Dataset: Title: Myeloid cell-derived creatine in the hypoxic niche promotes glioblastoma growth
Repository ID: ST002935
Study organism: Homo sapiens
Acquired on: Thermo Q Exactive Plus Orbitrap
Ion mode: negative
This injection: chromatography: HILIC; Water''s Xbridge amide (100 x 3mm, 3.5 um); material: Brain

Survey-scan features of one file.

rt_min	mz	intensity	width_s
10.44	559.123	1.8e6	12
10.44	146.059	1.5e6	14
10.44	249.047	1.1e6	14
10.44	641.127	1.0e6	10
10.44	512.071	7.6e5	8
10.44	413.053	6.8e5	15
10.47	719.087	1.0e6	12
10.47	568.123	8.5e5	8
10.47	194.989	7.9e5	43
10.47	463.104	5.5e5	15
10.47	141.030	3.9e5	15
10.47	239.997	3.5e5	19
10.47	199.109	3.4e5	14
10.50	436.093	2.8e6	12
10.50	404.116	1.9e6	10
10.50	518.095	1.8e6	12
10.50	486.120	9.1e5	8
10.50	202.012	9.0e5	17
10.50	386.056	7.6e5	10
10.50	201.049	5.4e5	12
10.50	124.002	5.2e5	48
10.50	149.047	5.0e5	39
10.53	316.117	3.0e6	14
10.53	222.050	2.9e6	14
10.53	331.114	2.4e6	12
10.53	422.054	1.6e6	19
10.53	155.059	1.6e6	12
10.53	299.097	1.5e6	8
10.53	141.026	1.0e6	15
10.53	600.099	9.6e5	10
10.53	304.053	8.5e5	17
10.53	284.015	5.8e5	12
10.53	141.195	4.8e5	14
10.56	363.090	3.3e6	12
10.56	336.029	2.8e6	14
10.56	482.074	2.8e6	15
10.56	340.051	2.5e6	15
10.56	140.971	2.4e6	31
10.56	176.044	1.4e6	12
10.56	398.120	1.2e6	15
10.56	161.994	1.1e6	12
10.56	527.096	9.9e5	10
10.56	582.039	5.9e5	12
10.56	137.036	5.6e5	19
10.56	82.003	5.6e5	39
10.56	413.117	5.2e5	10
10.56	237.062	4.9e5	21
10.56	215.065	4.5e5	14
10.56	143.024	4.3e5	44
10.60	477.069	2.6e6	12
10.60	308.098	2.2e6	12
10.60	254.026	2.1e6	15
10.60	559.073	1.9e6	12
10.60	445.093	1.7e6	10
10.60	564.079	1.7e6	16
10.60	504.080	1.3e6	14
10.60	641.077	1.0e6	12
10.60	296.056	9.3e5	10
10.60	500.035	9.2e5	16
10.60	290.023	7.4e5	14
10.60	609.099	6.7e5	8
10.60	472.103	6.0e5	14
10.60	253.031	5.8e5	43
10.60	691.106	5.4e5	10
10.60	208.020	5.1e5	10
10.60	440.088	4.4e5	8
10.63	678.061	2.1e6	17
10.63	340.074	2.0e6	14
10.63	422.077	1.9e6	14
10.63	198.075	1.9e6	44
10.63	586.084	1.6e6	12
10.63	418.032	1.6e6	19
10.63	199.034	1.6e6	15
10.63	196.059	9.5e5	43
10.63	363.040	9.3e5	14
10.63	114.020	8.7e5	14
10.63	366.019	7.4e5	17
10.63	301.052	6.7e5	48
10.63	530.024	6.1e5	15
10.63	723.081	5.8e5	10
10.63	243.060	4.8e5	14
10.63	664.043	3.6e5	8
10.66	128.005	2.3e6	44
10.66	113.036	2.0e6	16
10.66	285.082	9.8e5	12
10.66	668.088	7.3e5	8
10.66	646.083	5.6e5	14
10.66	381.102	5.5e5	25
10.69	760.065	1.0e6	14
10.69	281.037	8.2e5	14
10.69	223.111	4.6e5	21
10.69	317.035	4.0e5	10
10.69	388.984	3.8e5	14
10.73	541.061	2.8e6	17
10.73	141.009	2.3e6	25
10.73	623.067	1.7e6	15
10.73	99.006	1.7e6	31
10.73	223.031	1.6e6	21
10.73	574.994	1.5e6	19
10.73	567.007	1.4e6	19
10.73	705.071	1.4e6	15
10.73	787.075	8.1e5	8
10.73	280.979	6.8e5	39
10.73	61.228	6.5e5	19
10.73	294.094	6.2e5	37
10.73	406.097	5.9e5	10
10.73	335.034	4.7e5	17
10.76	619.022	2.2e6	19
10.76	427.019	1.7e6	21
10.76	485.003	1.5e6	41
10.76	223.029	1.4e6	27
10.76	324.094	1.4e6	17
10.76	252.046	1.3e6	23
10.76	701.025	1.1e6	19
10.76	118.969	1.0e6	46
10.76	276.992	9.7e5	41
10.76	358.995	8.9e5	35
10.76	362.982	8.3e5	15
10.76	129.006	7.0e5	43
10.76	410.988	7.0e5	23
10.76	359.121	6.4e5	12
10.76	444.985	5.4e5	19
10.76	821.005	5.4e5	12
10.76	61.227	4.8e5	21
10.76	246.075	4.8e5	43
10.76	76.257	4.6e5	35
10.76	210.038	4.4e5	35
10.76	364.979	3.2e5	15
10.79	345.016	2.6e6	23
10.79	141.026	1.5e6	27
10.79	141.007	1.3e6	43
10.79	116.035	1.3e6	14
10.79	649.011	1.0e6	15
10.79	879.049	9.3e5	14
10.79	141.029	8.4e5	19
10.79	798.049	6.7e5	15
10.79	203.033	3.8e5	21
10.79	96.758	2.9e5	14
10.82	171.027	3.2e6	46
10.82	141.024	2.8e6	43
10.82	263.012	2.7e6	25
10.82	343.125	1.1e6	12
10.82	743.054	7.2e5	12
10.85	174.088	2.9e6	21
10.85	212.090	2.3e6	44
10.85	181.009	2.1e6	25
10.85	378.055	2.1e6	15
10.85	141.194	1.7e6	17
10.85	140.839	1.1e6	21
10.85	509.021	1.0e6	19
10.85	656.998	9.5e5	19
10.85	661.051	8.4e5	12
10.85	338.094	7.6e5	15
10.85	140.841	6.7e5	17
10.85	624.067	6.1e5	14
10.85	127.996	5.4e5	41
10.85	70.339	2.3e5	17
10.89	140.973	2.4e6	21
10.89	256.091	1.6e6	14
10.89	140.996	1.0e6	10
10.89	739.002	7.6e5	17
10.89	492.990	7.5e5	17
10.89	131.083	7.0e5	15
10.89	420.098	5.8e5	10
10.89	110.985	5.7e5	17
10.89	538.019	5.4e5	21
10.89	222.931	4.5e5	21
10.92	742.052	2.6e6	14
10.92	634.041	2.2e6	21
10.92	797.045	2.0e6	19
10.92	824.056	1.3e6	14
10.92	456.017	8.3e5	21
10.92	122.022	8.2e5	43
10.92	198.975	6.5e5	39
10.92	684.010	4.4e5	14
10.92	290.024	4.3e5	12
10.92	157.123	4.2e5	33
10.92	620.024	2.9e5	17
10.95	564.028	1.7e6	12
10.95	523.051	1.6e6	12
10.95	605.055	1.3e6	12
10.95	769.065	1.2e6	10
10.95	646.032	8.1e5	12
10.95	454.030	6.5e5	12
10.95	319.002	6.3e5	8
10.95	728.037	6.1e5	10
10.95	536.032	5.7e5	12
10.95	222.928	4.1e5	14
10.98	482.024	2.7e6	8
10.98	141.062	2.4e6	29
10.98	265.075	2.4e6	48
10.98	116.972	2.4e6	46
10.98	441.048	1.8e6	14
10.98	236.999	1.3e6	12
10.98	348.008	7.6e5	17
10.98	73.029	5.5e5	70
11.02	188.068	2.9e6	8
11.02	266.005	1.3e6	8
11.02	427.033	1.2e6	8
11.02	124.007	9.2e5	10
